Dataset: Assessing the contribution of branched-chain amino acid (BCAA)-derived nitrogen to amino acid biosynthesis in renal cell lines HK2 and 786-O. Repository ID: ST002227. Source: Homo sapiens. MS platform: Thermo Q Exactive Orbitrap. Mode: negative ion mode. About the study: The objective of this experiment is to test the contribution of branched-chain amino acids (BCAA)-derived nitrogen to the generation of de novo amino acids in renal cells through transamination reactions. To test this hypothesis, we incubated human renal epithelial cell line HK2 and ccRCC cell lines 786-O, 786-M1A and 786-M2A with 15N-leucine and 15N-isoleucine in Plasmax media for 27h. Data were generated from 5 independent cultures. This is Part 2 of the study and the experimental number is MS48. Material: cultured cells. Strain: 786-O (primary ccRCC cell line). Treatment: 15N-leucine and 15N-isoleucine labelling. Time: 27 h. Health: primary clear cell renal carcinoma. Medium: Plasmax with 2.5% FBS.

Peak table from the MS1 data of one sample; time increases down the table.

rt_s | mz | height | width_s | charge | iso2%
106 | 283.006 | 2.3e5 | 6 | - | -
106 | 94.993 | 2.2e5 | 10 | - | -
106 | 244.118 | 2.2e5 | 11 | - | -
106 | 366.165 | 2.1e5 | 5 | - | -
106 | 245.056 | 1.8e5 | 6 | - | -
106 | 201.076 | 1.6e5 | 17 | - | -
106 | 156.066 | 1.5e5 | 15 | - | -
106 | 187.060 | 1.2e5 | 14 | - | -
106 | 280.980 | 1.1e5 | 5 | - | -
106 | 416.992 | 9.9e4 | 8 | - | -
106 | 310.129 | 8.9e4 | 9 | - | -
106 | 240.123 | 5.1e4 | 17 | - | -
107 | 268.059 | 5.5e5 | 8 | 1 | -
107 | 129.092 | 4.9e5 | 8 | - | -
107 | 102.056 | 2.2e5 | 23 | - | -
107 | 189.076 | 2.1e5 | 21 | - | -
107 | 140.071 | 1.8e5 | 17 | - | -
107 | 355.064 | 1.7e5 | 28 | - | -
107 | 122.967 | 1.6e5 | 250 | - | -
107 | 435.024 | 1.5e5 | 9 | - | -
107 | 136.070 | 1.3e5 | 6 | - | -
107 | 311.028 | 1.3e5 | 6 | - | -
107 | 223.074 | 1.2e5 | 10 | - | -
107 | 255.086 | 1.1e5 | 11 | - | -
107 | 246.077 | 8.3e4 | 8 | - | -
107 | 173.045 | 8.3e4 | 8 | - | -
107 | 279.069 | 7.4e4 | 9 | - | -
107 | 85.999 | 7.0e4 | 5 | - | -
108 | 300.026 | 2.0e5 | 9 | - | -
108 | 88.040 | 1.5e5 | 9 | - | -
108 | 242.103 | 1.4e5 | 18 | - | -
108 | 219.100 | 1.2e5 | 8 | - | -
108 | 146.028 | 1.1e5 | 6 | - | -
108 | 356.040 | 6.4e4 | 5 | - | -
108 | 272.014 | 5.5e4 | 6 | - | -
110 | 84.009 | 4.7e5 | 272 | - | -
110 | 392.068 | 2.7e5 | 9 | - | -
110 | 146.082 | 2.3e5 | 9 | - | -
110 | 298.028 | 1.9e5 | 8 | - | -
110 | 322.076 | 1.7e5 | 8 | - | -
110 | 254.079 | 1.3e5 | 6 | - | -
110 | 318.028 | 8.4e4 | 6 | - | -
110 | 127.040 | 6.6e4 | 24 | - | -
110 | 113.024 | 5.0e4 | 19 | - | -
110 | 120.972 | 5.0e4 | 13 | - | -
110 | 193.071 | 4.7e4 | 5 | - | -
111 | 105.936 | 7.9e5 | 9 | - | -
111 | 171.066 | 4.4e5 | 28 | 1 | -
111 | 107.934 | 4.0e5 | 25 | - | -
111 | 125.900 | 3.4e5 | 9 | - | -
111 | 203.834 | 2.1e5 | 22 | - | -
111 | 205.831 | 2.0e5 | 19 | - | -
111 | 147.029 | 1.8e5 | 19 | - | -
111 | 128.035 | 1.7e5 | 22 | - | -
111 | 176.817 | 1.6e5 | 32 | - | -
111 | 240.085 | 1.6e5 | 9 | - | -
111 | 159.066 | 1.4e5 | 24 | - | -
111 | 105.960 | 1.3e5 | 17 | - | -
111 | 180.812 | 1.3e5 | 16 | - | -
111 | 216.830 | 1.1e5 | 23 | - | -
111 | 249.781 | 8.5e4 | 5 | - | -
111 | 207.829 | 8.0e4 | 12 | - | -
111 | 224.762 | 7.5e4 | 17 | - | -
111 | 160.848 | 7.4e4 | 9 | - | -
111 | 143.034 | 7.2e4 | 35 | - | -
111 | 158.850 | 5.4e4 | 16 | - | -
111 | 83.036 | 4.7e4 | 12 | - | -
112 | 170.996 | 7.1e5 | 10 | - | -
112 | 165.019 | 5.0e5 | 27 | 1 | -
112 | 96.969 | 4.4e5 | 19 | - | -
112 | 194.048 | 4.1e5 | 9 | - | -
112 | 178.815 | 2.6e5 | 26 | - | -
112 | 76.970 | 2.3e5 | 8 | - | -
112 | 78.919 | 1.7e5 | 18 | - | -
112 | 222.764 | 1.1e5 | 24 | - | -
112 | 303.080 | 9.6e4 | 8 | - | -
112 | 254.881 | 8.4e4 | 47 | - | -
112 | 198.954 | 8.4e4 | 21 | - | -
112 | 187.097 | 7.1e4 | 17 | - | -
112 | 213.185 | 5.8e4 | 18 | - | -
112 | 98.967 | 5.0e4 | 15 | - | -
112 | 170.101 | 4.9e4 | 15 | - | -
113 | 164.035 | 3.1e5 | 17 | - | -
113 | 80.916 | 2.1e5 | 13 | - | -
113 | 94.993 | 1.6e5 | 7 | - | -
113 | 196.902 | 6.3e4 | 10 | - | -
113 | 243.080 | 5.1e4 | 8 | - | -
113 | 173.994 | 5.0e4 | 21 | - | -
115 | 235.953 | 1.7e5 | 48 | - | -
115 | 142.917 | 1.5e5 | 32 | - | -
115 | 140.919 | 1.4e5 | 17 | - | -
115 | 117.928 | 1.1e5 | 52 | - | -
115 | 154.036 | 1.1e5 | 18 | - | -
115 | 161.045 | 1.0e5 | 16 | - | -
115 | 155.946 | 7.1e4 | 15 | - | -
115 | 305.081 | 5.7e4 | 26 | - | -
115 | 134.961 | 5.5e4 | 14 | - | -
115 | 306.075 | 5.4e4 | 7 | - | -
115 | 116.035 | 5.2e4 | 12 | - | -
116 | 154.947 | 6.3e5 | 41 | - | -
